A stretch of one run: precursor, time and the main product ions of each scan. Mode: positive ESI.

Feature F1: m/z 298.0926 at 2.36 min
[136.0513 100]  [119.0259 18]  [284.9398 12]  [91.0427 11]  [94.0493 10]  [137.0576 10]  [238.9227 10]  [130.0529 10]  [283.0905 9]  [178.0453 9]  [109.0371 8]  [108.9119 8]  [212.0798 7]  [227.0264 7]  [228.9174 7]  [132.0305 7]  [219.0818 7]  [124.9396 7]  [234.8717 7]  [119.0985 6]  [137.0387 6]  [279.1542 6]

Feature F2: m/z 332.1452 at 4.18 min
[149.0500 100]  [105.0218 45]  [111.0321 16]  [130.0686 13]  [157.0426 12]  [269.1189 12]  [147.0571 11]  [106.0264 11]  [131.0772 11]  [314.2106 11]  [134.0137 10]  [111.0677 10]  [273.2502 9]  [91.0388 9]  [188.9419 9]  [120.0679 9]  [161.0892 9]  [169.1740 9]  [181.0470 9]  [150.0690 8]  [164.9166 8]  [229.1035 8]

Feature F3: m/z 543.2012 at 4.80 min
[164.9095 100]  [262.8877 34]  [142.9293 33]  [181.0685 16]  [285.0780 16]  [166.9088 16]  [182.9216 15]  [162.9314 14]  [195.1457 14]  [329.1412 14]  [225.1609 14]  [137.0618 14]  [341.0876 14]  [303.0775 13]  [332.1703 13]  [144.9240 13]  [122.9651 12]  [376.9760 12]  [193.0934 12]  [165.9087 12]  [169.0809 11]  [200.1567 11]

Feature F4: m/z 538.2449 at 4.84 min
[142.9293 100]  [164.9091 23]  [299.0629 17]  [300.9911 17]  [284.0846 15]  [251.0534 15]  [283.0942 15]  [217.0064 14]  [141.9860 14]  [213.9657 14]  [290.9608 14]  [114.0226 13]  [158.8958 13]  [187.1075 13]  [405.2254 12]  [412.7550 12]  [193.0797 12]  [265.1035 12]  [273.0336 11]  [309.1748 11]  [285.2216 10]  [365.2470 10]

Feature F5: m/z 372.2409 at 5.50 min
[372.2448 100]  [356.2091 27]  [111.0468 14]  [281.1004 11]  [195.0292 11]  [220.0508 11]  [317.1884 11]  [360.1777 11]  [357.2131 11]  [158.0708 10]  [137.0479 10]  [296.2643 10]  [114.0884 10]  [108.0794 10]  [145.0918 10]  [342.1938 10]  [248.8063 9]  [326.1692 9]  [350.9531 9]  [177.0809 9]  [105.0604 8]  [134.1013 8]

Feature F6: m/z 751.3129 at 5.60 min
[437.1964 100]  [438.1936 41]  [337.0992 15]  [385.9834 9]  [211.0964 9]  [133.0511 9]  [388.1774 8]  [726.6209 8]  [374.7253 8]  [415.2163 8]  [173.9835 8]  [397.2535 8]  [429.7673 8]  [379.2449 7]  [147.0330 7]  [352.9107 7]  [498.0096 7]  [617.6614 7]  [632.9912 7]  [376.7136 7]  [368.9335 7]  [378.7186 7]

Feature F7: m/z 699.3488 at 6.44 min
[337.1028 100]  [338.1073 28]  [385.2258 18]  [371.1621 17]  [209.1052 14]  [145.0940 14]  [168.0278 13]  [324.7701 13]  [339.1476 13]  [257.2262 12]  [271.1673 12]  [421.2533 11]  [349.9553 11]  [562.7150 11]  [371.2068 11]  [365.1041 11]  [337.1983 10]  [451.1294 10]  [610.9850 10]  [337.1548 10]  [402.9550 10]  [134.0113 10]

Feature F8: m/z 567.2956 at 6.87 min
[567.2959 100]  [479.2432 12]  [421.2362 8]  [494.2674 8]  [465.2319 6]  [466.2288 5]  [493.2566 5]  [384.9415 4]  [565.2466 4]  [447.2288 4]  [422.2402 4]  [319.2237 4]  [508.2696 4]  [538.3195 3]  [407.2084 3]  [211.0907 3]  [538.2653 3]  [182.0328 3]  [532.0974 3]  [494.3360 3]  [538.3610 3]  [390.1972 3]

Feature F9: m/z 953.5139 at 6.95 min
[337.1030 100]  [639.4051 25]  [338.1063 14]  [640.4025 6]  [333.2536 5]  [339.1756 5]  [339.1083 4]  [641.3991 3]

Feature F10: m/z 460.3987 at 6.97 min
[460.3987 100]  [218.1352 11]  [144.0931 9]  [159.0320 8]  [162.1255 8]  [80.9329 8]  [98.0551 7]  [141.0825 7]  [247.2003 7]  [436.6646 7]  [119.0290 7]  [418.1558 7]  [341.2089 6]  [236.1369 6]  [350.1640 6]  [405.2412 6]  [223.0867 6]  [248.0668 6]  [427.4793 6]  [131.0614 6]  [386.3625 6]  [262.8877 6]

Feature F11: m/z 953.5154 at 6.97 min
[337.1013 100]  [338.1078 19]  [337.1421 12]  [640.4018 9]  [520.5188 8]  [411.8466 8]  [239.0731 7]  [639.3998 6]  [641.3956 6]  [368.8955 6]  [872.0287 6]  [332.2176 6]  [370.7304 5]  [339.1028 5]  [901.3096 5]  [347.1945 5]  [151.9991 5]  [327.0170 5]  [371.1630 5]  [379.3303 5]  [495.3164 5]  [645.1776 5]

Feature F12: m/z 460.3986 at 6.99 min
[460.3982 100]  [144.0895 11]  [151.0202 9]  [297.9738 9]  [85.0146 9]  [142.0522 9]  [81.0545 8]  [236.1418 8]  [86.9503 8]  [348.1653 8]  [85.0843 7]  [344.2188 7]  [124.0742 7]  [265.0676 7]  [383.1547 7]  [95.0699 7]  [190.1351 7]  [165.0775 6]  [441.2747 6]  [117.0203 6]  [371.1780 6]  [164.9205 6]

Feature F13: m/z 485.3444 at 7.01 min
[485.3397 100]  [230.1155 15]  [214.8910 14]  [214.0061 13]  [371.2009 12]  [204.8667 12]  [301.0838 11]  [317.0888 11]  [203.1602 11]  [332.1700 10]  [427.1788 10]  [297.9428 10]  [361.1927 10]  [366.2083 10]  [189.0729 9]  [255.2945 9]  [371.1627 9]  [109.0923 9]  [337.1046 9]  [396.3068 9]  [351.2916 8]  [411.1969 8]

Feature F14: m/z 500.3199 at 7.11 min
[500.3161 100]  [384.8674 11]  [307.0949 10]  [111.0133 10]  [162.0420 9]  [295.9734 9]  [121.0897 9]  [391.3132 9]  [315.1523 9]  [155.0609 8]  [164.9091 8]  [342.2378 8]  [164.9282 8]  [143.1039 8]  [149.0916 8]  [222.1465 8]  [334.1915 8]  [483.3068 7]  [105.0563 7]  [183.0857 7]  [217.1176 7]  [361.1931 7]

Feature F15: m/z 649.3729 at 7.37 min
[347.1952 100]  [348.1953 31]  [345.1666 14]  [337.0991 12]  [81.0546 10]  [581.3956 10]  [326.2627 9]  [107.0711 9]  [219.0553 9]  [327.1718 9]  [521.1633 9]  [133.0903 9]  [203.0671 9]  [179.1026 8]  [347.8247 8]  [371.2437 8]  [380.1789 8]  [312.1671 8]  [363.2856 8]  [278.3344 8]  [383.1770 8]  [563.2255 8]

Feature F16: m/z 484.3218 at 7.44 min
[466.3143 100]  [484.3224 51]  [467.3161 37]  [468.3162 25]  [314.1934 24]  [119.0748 14]  [370.2076 14]  [168.0324 13]  [301.0544 12]  [369.2355 11]  [205.0947 10]  [211.1515 10]  [339.2840 10]  [161.1216 10]  [180.0429 10]  [126.0314 10]  [164.9270 10]  [346.1842 9]  [402.2019 9]  [188.0550 9]  [201.1509 9]  [424.2639 9]

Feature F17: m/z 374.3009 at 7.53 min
[179.1345 100]  [97.0556 19]  [123.0710 19]  [194.1003 15]  [91.0446 15]  [193.1515 15]  [170.9968 14]  [180.1416 13]  [193.1819 13]  [237.0856 13]  [115.9069 13]  [133.0536 13]  [231.1696 13]  [140.0596 12]  [184.9898 12]  [108.0009 12]  [179.0706 12]  [205.1630 12]  [195.1126 12]  [285.1411 12]  [164.9168 11]  [255.1044 11]

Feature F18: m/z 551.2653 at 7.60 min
[551.2689 100]  [533.2537 23]  [195.0987 17]  [265.2687 16]  [325.2868 15]  [172.0513 14]  [403.2392 14]  [443.2234 14]  [503.2451 13]  [496.2595 13]  [223.2205 12]  [461.2221 12]  [200.8579 12]  [306.8340 12]  [478.2088 12]  [293.1930 12]  [389.2753 12]  [438.2697 12]  [371.8261 11]  [421.2471 11]  [534.2643 11]  [115.9690 11]

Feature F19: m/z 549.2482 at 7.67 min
[549.2484 100]  [521.2531 59]  [522.2551 36]  [461.1935 21]  [374.2139 18]  [493.2690 16]  [373.2469 14]  [421.2407 13]  [373.2074 11]  [281.1870 10]  [434.3125 10]  [299.2966 10]  [492.2729 10]  [157.0776 9]  [151.1352 9]  [303.1676 9]  [313.0455 9]  [449.2239 9]  [533.3177 9]  [115.8876 9]  [475.2174 9]  [529.2354 9]

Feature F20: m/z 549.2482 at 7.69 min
[549.2492 100]  [521.2559 52]  [522.2520 23]  [234.0986 19]  [373.2018 15]  [164.9250 15]  [163.0585 14]  [403.1873 14]  [254.8284 13]  [145.9096 13]  [521.3767 13]  [430.3615 13]  [322.2108 12]  [434.2029 12]  [463.2009 12]  [217.0475 12]  [353.2755 12]  [449.2172 12]  [213.1582 12]  [222.8791 12]  [241.1402 12]  [435.2034 11]

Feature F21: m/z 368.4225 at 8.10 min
[368.4230 100]  [324.3204 18]  [189.1085 12]  [124.1096 11]  [166.0699 10]  [240.1221 10]  [245.1445 9]  [141.0611 9]  [199.1173 9]  [129.0593 8]  [284.0305 8]  [167.0582 7]  [312.1770 7]  [119.1395 7]  [198.8565 7]  [326.1508 7]  [124.0697 7]  [211.0327 7]  [137.0850 7]  [91.0577 6]  [266.1366 6]  [195.0206 6]

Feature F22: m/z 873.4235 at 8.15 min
[447.2086 100]  [449.2049 90]  [448.2105 42]  [367.2771 28]  [450.2064 24]  [368.2818 10]  [451.2219 9]  [439.9315 9]  [369.2851 7]  [451.1906 7]  [271.2594 7]  [839.4261 7]  [334.6678 6]  [80.9347 6]  [450.2789 6]  [334.9806 6]  [304.0891 6]  [835.3362 6]  [819.9929 6]  [139.9537 6]  [608.3991 6]  [209.0710 5]

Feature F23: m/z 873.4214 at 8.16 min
[447.2062 100]  [449.2024 70]  [450.2027 47]  [448.2095 20]  [451.2250 12]  [450.6701 12]  [125.1307 11]  [95.0913 10]  [413.3651 10]  [427.1671 10]  [429.1292 9]  [397.8801 9]  [115.0609 9]  [312.7784 9]  [447.2647 9]  [450.9022 9]  [369.2890 9]  [578.1885 9]  [242.8440 8]  [449.3586 8]  [459.1666 8]  [258.8090 8]

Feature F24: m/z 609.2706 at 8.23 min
[607.4074 100]  [609.2706 51]  [551.2655 25]  [550.2585 20]  [331.2220 17]  [564.1578 15]  [548.2395 15]  [98.0591 13]  [478.2260 12]  [495.2856 12]  [582.1636 11]  [566.1824 10]  [274.1088 10]  [485.1628 10]  [297.2026 10]  [317.2487 10]  [329.1613 10]  [552.2534 10]  [606.4739 9]  [520.8547 9]  [450.2397 9]  [578.1885 9]

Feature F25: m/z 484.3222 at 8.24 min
[484.3251 100]  [334.1831 18]  [81.0510 14]  [402.2440 12]  [137.0829 12]  [45.9852 11]  [362.2595 11]  [388.2326 11]  [391.2937 11]  [354.2244 11]  [466.3102 11]  [482.4782 11]  [337.1216 11]  [345.2043 10]  [390.2367 10]  [91.0427 10]  [128.0497 10]  [177.0783 10]  [211.0417 10]  [197.0835 9]  [126.0283 9]  [250.9557 9]

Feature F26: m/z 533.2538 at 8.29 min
[507.2737 100]  [447.2191 94]  [435.2513 64]  [508.2789 48]  [516.2485 36]  [515.2448 28]  [461.2270 27]  [434.2545 25]  [472.2500 23]  [462.2390 22]  [433.1982 22]  [507.2274 21]  [223.1105 21]  [517.2478 20]  [413.9309 19]  [448.2217 18]  [421.2060 18]  [426.1815 18]  [506.2306 18]  [419.1772 17]  [434.1261 17]  [221.0545 17]

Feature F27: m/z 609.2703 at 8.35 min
[609.2701 100]  [327.2249 46]  [550.2549 44]  [328.2266 27]  [551.2574 27]  [552.2625 20]  [132.0831 16]  [607.3506 15]  [261.1375 13]  [535.2321 12]  [164.1544 12]  [323.2750 11]  [478.2783 11]  [151.0595 11]  [401.2697 11]  [244.0507 11]  [308.2214 11]  [345.2380 10]  [538.3140 10]  [177.0810 10]  [209.0728 10]  [590.2724 10]

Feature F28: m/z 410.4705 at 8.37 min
[410.4697 100]  [304.2068 14]  [157.0954 13]  [187.2216 12]  [123.0710 12]  [134.0091 12]  [226.2032 11]  [214.2448 11]  [310.3116 10]  [294.1431 10]  [173.0016 9]  [324.6988 9]  [253.1838 9]  [240.1839 9]  [169.9584 9]  [200.0892 9]  [242.1907 8]  [267.1009 8]  [132.0372 7]  [305.0742 7]  [186.2113 7]  [193.0658 7]

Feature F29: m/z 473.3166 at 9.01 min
[361.1912 100]  [305.1285 97]  [249.0639 36]  [306.1270 18]  [271.2005 16]  [417.2589 16]  [123.0689 14]  [363.2022 14]  [174.9789 13]  [362.1941 13]  [307.1787 12]  [364.3776 12]  [448.2259 11]  [175.0920 11]  [80.9365 11]  [149.0893 11]  [215.1334 11]  [471.3349 11]  [241.0043 10]  [137.1271 10]  [363.2326 10]  [446.2416 10]

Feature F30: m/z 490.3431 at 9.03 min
[417.2542 100]  [361.1903 88]  [305.1272 32]  [362.1920 28]  [473.3181 28]  [306.1262 26]  [249.0619 19]  [181.0820 16]  [418.2546 15]  [361.2408 14]  [163.0711 13]  [192.1417 13]  [239.1102 12]  [177.1577 11]  [474.3281 11]  [227.0803 11]  [457.3326 11]  [63.0247 11]  [237.0703 11]  [293.1146 10]  [177.9259 10]  [363.1931 10]

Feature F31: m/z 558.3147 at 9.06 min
[413.2637 100]  [301.1307 21]  [357.1495 19]  [286.8318 18]  [168.0303 16]  [96.9087 15]  [139.0356 13]  [82.9341 13]  [166.0877 13]  [415.2727 13]  [221.0782 13]  [126.0865 12]  [167.0965 12]  [189.0049 12]  [209.0336 12]  [260.8097 12]  [539.4408 12]  [126.0441 11]  [312.7607 11]  [134.0759 11]  [179.1317 11]  [167.1273 10]

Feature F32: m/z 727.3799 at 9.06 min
[337.1023 100]  [352.9106 35]  [338.1055 22]  [193.8967 20]  [354.9112 17]  [357.8653 15]  [297.9101 14]  [355.8708 14]  [339.1090 14]  [413.2640 14]  [336.2734 13]  [593.3088 13]  [137.1247 12]  [338.1534 12]  [427.9397 11]  [356.9032 11]  [304.8695 11]  [227.1880 10]  [267.0457 10]  [118.9357 10]  [142.1803 10]  [144.1045 10]

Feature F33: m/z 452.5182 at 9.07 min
[452.5177 100]  [257.3062 18]  [242.8442 16]  [85.0899 15]  [175.0972 15]  [346.1545 15]  [394.2444 15]  [242.2793 15]  [138.9021 14]  [413.3528 14]  [184.8816 13]  [243.2731 13]  [362.3010 12]  [128.0676 12]  [237.9924 12]  [428.1619 12]  [140.8866 11]  [367.2061 11]  [301.1336 11]  [171.1033 10]  [228.2860 10]  [133.9701 10]

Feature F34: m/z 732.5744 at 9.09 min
[732.5773 100]  [357.8694 33]  [359.8663 20]  [67.0327 18]  [312.1460 17]  [209.1285 16]  [311.1528 15]  [337.1039 14]  [431.8761 14]  [360.8271 14]  [251.8633 14]  [312.7820 14]  [360.7534 13]  [518.5617 13]  [679.3055 13]  [203.0614 13]  [233.0200 13]  [362.8250 13]  [249.8562 12]  [343.9133 12]  [443.3112 12]  [342.7861 12]

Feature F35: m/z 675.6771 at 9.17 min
[338.3396 100]  [337.1035 48]  [339.3433 29]  [321.3143 25]  [128.0955 22]  [338.1035 21]  [303.2984 18]  [142.1176 14]  [135.1086 13]  [322.3128 13]  [304.3002 13]  [137.1203 11]  [114.0800 11]  [139.1398 10]  [156.1283 9]  [111.1094 9]  [181.1785 8]  [242.8412 8]  [125.1189 8]  [121.0888 7]  [297.3365 7]  [204.1053 7]

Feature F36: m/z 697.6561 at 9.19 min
[360.3206 100]  [615.2436 16]  [361.3279 14]  [365.1293 14]  [342.7714 12]  [301.2153 12]  [168.9105 11]  [182.0812 11]  [662.4386 11]  [209.0998 11]  [259.1655 11]  [119.0724 10]  [173.0801 10]  [242.8378 10]  [184.9465 10]  [498.2141 10]  [337.1198 9]  [190.9915 9]  [244.0257 9]  [133.0765 9]  [148.0764 9]  [223.8743 9]

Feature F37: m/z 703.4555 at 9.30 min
[383.2185 100]  [343.2206 58]  [703.4543 39]  [384.2199 30]  [283.2090 18]  [477.2271 15]  [147.0260 15]  [344.2257 13]  [311.1729 13]  [405.8862 12]  [430.7039 12]  [372.4091 12]  [380.9430 12]  [227.1673 12]  [555.2437 11]  [161.1299 11]  [399.2535 11]  [701.2321 11]  [347.2578 11]  [506.5060 11]  [653.1638 11]  [283.1541 10]

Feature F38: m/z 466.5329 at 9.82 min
[466.5320 100]  [223.0838 14]  [111.0384 13]  [121.0525 13]  [184.1687 11]  [190.0105 10]  [234.1441 9]  [431.3433 9]  [81.0564 9]  [409.1845 9]  [347.1797 9]  [240.0855 9]  [242.2682 9]  [261.1341 9]  [311.1282 9]  [319.2218 9]  [214.2595 9]  [237.1023 9]  [193.0023 8]  [198.8512 8]  [271.0532 8]  [411.1572 8]

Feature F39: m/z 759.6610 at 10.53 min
[490.6509 100]  [492.6516 50]  [488.6526 37]  [546.6144 31]  [548.6105 30]  [587.5562 27]  [432.6939 26]  [370.7360 25]  [434.6947 25]  [388.7068 23]  [254.8187 22]  [372.7372 21]  [489.6922 19]  [430.6978 19]  [486.6527 17]  [436.6886 16]  [358.9943 16]  [165.0599 15]  [169.0346 15]  [543.6648 14]  [385.7613 13]  [349.2981 13]

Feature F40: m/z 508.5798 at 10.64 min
[508.5807 100]  [270.3094 14]  [337.0961 13]  [506.3396 11]  [104.9891 11]  [190.0255 11]  [189.1113 10]  [141.8580 10]  [144.1020 10]  [222.1493 9]  [283.1678 9]  [123.0731 9]  [166.0931 9]  [320.2544 9]  [254.0480 9]  [270.0687 9]  [187.0203 8]  [505.3158 8]  [135.1114 8]  [146.9992 8]  [469.3788 8]  [222.9174 8]

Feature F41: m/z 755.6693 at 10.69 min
[488.6553 100]  [432.6929 66]  [490.6531 63]  [486.6567 47]  [430.6966 44]  [434.6900 35]  [485.6931 34]  [374.7312 32]  [254.8194 25]  [544.6114 23]  [546.6005 21]  [370.7435 19]  [489.6849 19]  [487.7004 18]  [543.6520 18]  [492.6512 15]  [256.8198 15]  [260.1778 15]  [372.7341 14]  [189.1115 14]  [355.8748 14]  [376.7326 14]

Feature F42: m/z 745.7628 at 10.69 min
[374.7285 100]  [372.7366 83]  [369.7775 58]  [367.7812 57]  [427.7336 57]  [370.7373 55]  [430.6944 52]  [425.7404 50]  [314.7795 48]  [371.7745 45]  [483.6976 43]  [428.6976 33]  [510.5560 32]  [478.7447 31]  [376.7269 30]  [366.8164 29]  [256.8174 26]  [423.7426 25]  [422.7771 25]  [424.7784 20]  [481.7006 17]  [186.1434 17]

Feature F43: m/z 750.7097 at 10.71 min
[430.6954 100]  [372.7324 84]  [432.6918 58]  [428.7000 46]  [486.6565 45]  [427.7394 44]  [434.6913 43]  [376.7300 42]  [374.7339 42]  [488.6569 40]  [254.8178 40]  [429.7378 30]  [483.6938 27]  [367.7816 21]  [510.5666 21]  [370.7404 17]  [484.7381 17]  [560.5253 17]  [485.6871 17]  [312.9612 16]  [87.0302 16]  [185.0331 15]

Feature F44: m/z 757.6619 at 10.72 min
[490.6518 100]  [492.6519 60]  [488.6572 41]  [434.6888 34]  [428.6992 34]  [432.6940 34]  [486.6638 29]  [372.7433 24]  [430.6923 22]  [546.6137 22]  [370.7451 22]  [200.8521 21]  [436.6878 18]  [256.8139 17]  [485.6932 17]  [548.6046 15]  [386.7065 14]  [487.7070 14]  [544.6146 14]  [374.7347 14]  [543.6552 13]  [669.3892 13]

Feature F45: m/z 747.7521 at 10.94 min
[374.7324 100]  [430.6932 99]  [372.7356 78]  [427.7365 55]  [425.7405 53]  [370.7430 48]  [428.6953 44]  [256.8118 35]  [480.7431 31]  [429.7311 26]  [367.7807 25]  [316.7732 24]  [481.7024 23]  [312.7768 23]  [423.7424 21]  [318.7688 18]  [270.8009 18]  [533.7350 18]  [478.7379 18]  [115.0671 18]  [141.1532 18]  [198.8583 18]

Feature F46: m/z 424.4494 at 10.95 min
[424.4485 100]  [228.2260 21]  [200.1951 15]  [172.1632 9]  [367.2248 9]  [193.0712 8]  [358.9824 7]  [352.0298 7]  [102.0781 7]  [249.0695 7]  [245.0762 7]  [159.0720 7]  [103.9970 7]  [149.0139 7]  [162.9770 7]  [321.1728 7]  [130.1116 6]  [209.0640 6]  [116.0920 6]  [256.2610 6]  [213.0068 6]  [284.3121 6]

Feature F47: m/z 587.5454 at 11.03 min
[587.5469 100]  [342.1717 13]  [168.0318 13]  [584.4045 12]  [121.0547 12]  [317.1141 12]  [113.9440 11]  [413.1953 11]  [459.2797 11]  [494.3526 11]  [196.8560 10]  [233.0260 10]  [448.2258 10]  [184.8844 10]  [295.0406 10]  [460.3387 10]  [151.0815 10]  [402.2058 10]  [216.9156 10]  [338.1060 10]  [349.0936 9]  [460.3046 9]

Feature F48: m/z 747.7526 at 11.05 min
[374.7328 100]  [430.6953 91]  [372.7372 85]  [427.7383 34]  [480.7349 32]  [370.7331 28]  [425.7433 28]  [371.7728 25]  [485.7053 23]  [424.7733 22]  [369.7788 21]  [367.7790 20]  [431.7304 20]  [432.6963 19]  [422.7805 19]  [429.7351 18]  [316.7670 18]  [428.6982 17]  [481.7078 17]  [256.8167 17]  [376.7312 16]  [482.7384 16]

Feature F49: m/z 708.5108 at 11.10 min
[551.3306 100]  [608.3923 63]  [663.4562 60]  [495.2632 52]  [607.3917 41]  [664.4559 38]  [496.2659 26]  [439.2090 20]  [552.3332 18]  [665.4870 18]  [312.7847 14]  [307.1581 13]  [552.4417 12]  [257.9479 12]  [189.0762 12]  [207.0983 11]  [283.1208 11]  [450.6579 11]  [451.0969 11]  [537.2554 11]  [258.8107 11]  [411.2666 11]

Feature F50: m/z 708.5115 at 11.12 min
[664.4602 100]  [663.4522 99]  [551.3340 90]  [607.3900 81]  [495.2650 43]  [552.3342 40]  [496.2710 37]  [608.4009 31]  [460.3813 16]  [609.3992 16]  [245.1418 14]  [666.4404 14]  [173.1089 13]  [219.7855 12]  [382.0804 12]  [312.7859 12]  [592.9944 12]  [607.4639 12]  [665.4652 12]  [107.9513 11]  [142.9280 11]  [325.9611 11]

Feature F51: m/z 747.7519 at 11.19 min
[372.7347 100]  [430.6943 91]  [427.7383 68]  [374.7328 65]  [369.7764 55]  [370.7442 53]  [429.7318 35]  [425.7458 33]  [428.6953 32]  [432.6935 30]  [314.7772 30]  [423.7441 29]  [316.7668 20]  [371.7830 19]  [258.8087 18]  [480.7397 18]  [80.9382 17]  [486.6698 16]  [370.7953 16]  [254.8249 15]  [255.2408 15]  [745.4581 15]

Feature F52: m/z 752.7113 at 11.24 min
[432.6908 100]  [488.6611 66]  [430.6974 51]  [434.6936 44]  [485.6952 35]  [486.6613 29]  [429.7373 28]  [374.7373 25]  [428.6923 24]  [372.7374 23]  [198.8552 23]  [490.6553 20]  [433.7214 18]  [427.7371 15]  [483.7018 14]  [487.6997 13]  [541.6467 13]  [432.0546 12]  [256.8111 11]  [482.7368 11]  [454.9603 11]  [233.0144 11]

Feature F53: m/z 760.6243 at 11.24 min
[490.6510 100]  [550.6060 46]  [548.6154 41]  [546.6111 38]  [374.7329 34]  [432.6968 32]  [370.7360 29]  [488.6529 24]  [196.8614 24]  [256.8139 24]  [101.0608 23]  [254.8202 21]  [430.6971 21]  [486.6564 21]  [376.7380 17]  [314.7757 16]  [372.7366 15]  [312.7812 15]  [184.0451 14]  [434.6965 14]  [260.9741 14]  [602.5768 12]

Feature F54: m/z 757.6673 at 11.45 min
[490.6513 100]  [432.6911 46]  [488.6556 41]  [430.6954 36]  [546.6103 35]  [642.5795 34]  [434.6870 30]  [256.8156 28]  [436.6919 25]  [254.8197 25]  [487.6960 24]  [438.6776 18]  [374.7344 18]  [316.7721 18]  [548.6113 17]  [643.5800 17]  [198.8540 14]  [550.6139 14]  [258.8110 14]  [370.2179 12]  [313.2603 12]  [314.7865 12]

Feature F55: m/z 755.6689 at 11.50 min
[490.6520 100]  [432.6879 65]  [488.6548 57]  [434.6915 47]  [372.7350 42]  [430.6973 36]  [486.6535 36]  [546.6157 30]  [254.8188 29]  [374.7347 26]  [436.6877 23]  [487.6935 22]  [642.5837 22]  [370.7381 21]  [376.7296 21]  [355.8678 20]  [548.6109 18]  [222.1166 17]  [256.8125 16]  [314.7815 16]  [691.4555 16]  [330.1623 16]

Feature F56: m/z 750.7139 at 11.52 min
[430.6971 100]  [428.7021 62]  [374.7349 47]  [432.6938 45]  [254.8168 34]  [427.7364 32]  [485.6947 32]  [434.6893 31]  [488.6595 26]  [483.7010 25]  [256.8200 24]  [376.7345 24]  [143.0971 21]  [372.7372 21]  [429.7350 19]  [486.6661 19]  [630.5732 17]  [480.7379 17]  [370.7339 16]  [196.8591 15]  [430.7580 15]  [123.1022 14]

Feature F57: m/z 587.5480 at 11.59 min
[587.5479 100]  [98.9074 18]  [281.1036 16]  [299.1005 15]  [298.9630 15]  [82.9304 14]  [352.9630 14]  [380.7213 13]  [139.0637 13]  [219.9092 13]  [268.0569 13]  [441.3417 13]  [457.2940 13]  [278.2479 12]  [315.1699 12]  [387.1599 12]  [221.1195 12]  [337.0988 12]  [585.5244 12]  [198.8511 12]  [328.9789 12]  [529.3038 12]

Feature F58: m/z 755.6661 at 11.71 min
[488.6528 100]  [490.6518 62]  [434.6906 62]  [432.6977 49]  [546.6118 32]  [430.6942 32]  [485.6982 30]  [258.8157 23]  [374.7330 22]  [254.8183 22]  [428.6955 22]  [256.8138 22]  [486.6580 21]  [544.6089 20]  [641.5029 19]  [316.7676 18]  [195.8966 17]  [487.6937 17]  [370.7559 16]  [486.6970 15]  [272.9944 15]  [380.7243 15]

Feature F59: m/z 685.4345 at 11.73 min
[685.4335 100]  [359.0222 23]  [429.0865 22]  [212.1348 19]  [136.0746 16]  [647.4318 16]  [258.8136 16]  [173.1272 16]  [206.8875 15]  [441.2544 15]  [211.0851 15]  [495.2724 15]  [553.4274 15]  [444.9953 14]  [225.0480 14]  [569.2136 14]  [265.1651 14]  [356.1111 14]  [370.3365 14]  [265.0000 14]  [277.0358 14]  [223.1051 13]

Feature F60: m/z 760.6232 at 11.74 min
[488.6574 100]  [490.6515 97]  [546.6106 87]  [432.6928 77]  [434.6888 45]  [430.7019 35]  [548.6091 35]  [390.7080 34]  [198.8550 30]  [486.6592 29]  [544.6201 29]  [256.8155 29]  [428.6961 28]  [372.7448 28]  [550.6071 27]  [436.6925 25]  [370.7308 23]  [377.1732 21]  [488.7143 21]  [550.5366 20]  [357.8689 20]  [140.8937 19]

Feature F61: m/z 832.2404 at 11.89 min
[355.0700 100]  [239.0895 34]  [299.0601 31]  [415.0371 23]  [281.0482 22]  [430.0954 19]  [240.0948 17]  [170.1249 14]  [115.0633 14]  [223.0756 14]  [300.0667 13]  [108.0715 13]  [356.0739 12]  [515.7829 12]  [227.0240 12]  [168.0466 12]  [221.0813 12]  [421.2808 12]  [356.1159 11]  [357.0651 11]  [316.7929 11]  [369.1316 11]

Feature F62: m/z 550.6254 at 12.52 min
[550.6255 100]  [298.3445 14]  [196.8556 11]  [220.9509 11]  [307.1469 11]  [193.0656 10]  [315.1909 10]  [80.9331 10]  [102.0540 10]  [130.0867 9]  [251.1161 9]  [478.2385 9]  [267.2665 8]  [198.8567 8]  [215.0281 8]  [392.9898 8]  [254.7296 8]  [376.8523 8]  [299.1176 8]  [313.0101 8]  [347.2794 8]  [311.2226 8]

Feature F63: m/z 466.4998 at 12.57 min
[466.4943 100]  [147.0034 32]  [295.1535 15]  [233.0240 14]  [104.9933 14]  [464.7467 13]  [124.1010 13]  [103.9967 13]  [107.9555 13]  [134.9961 13]  [131.0729 12]  [214.2130 12]  [183.0536 12]  [349.1718 12]  [294.2457 11]  [341.1945 11]  [323.1509 11]  [325.1614 11]  [256.2605 11]  [450.7336 11]  [228.2253 11]  [256.8156 11]

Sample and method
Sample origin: Porites
Instrument: maXis
Study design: Coral (Porites) samples were collected to allow 3D visualization of the coral metabolome.
Sample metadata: material: coral tissue
Project: 3D Coral Metabolomics
Keywords: coral
Accession: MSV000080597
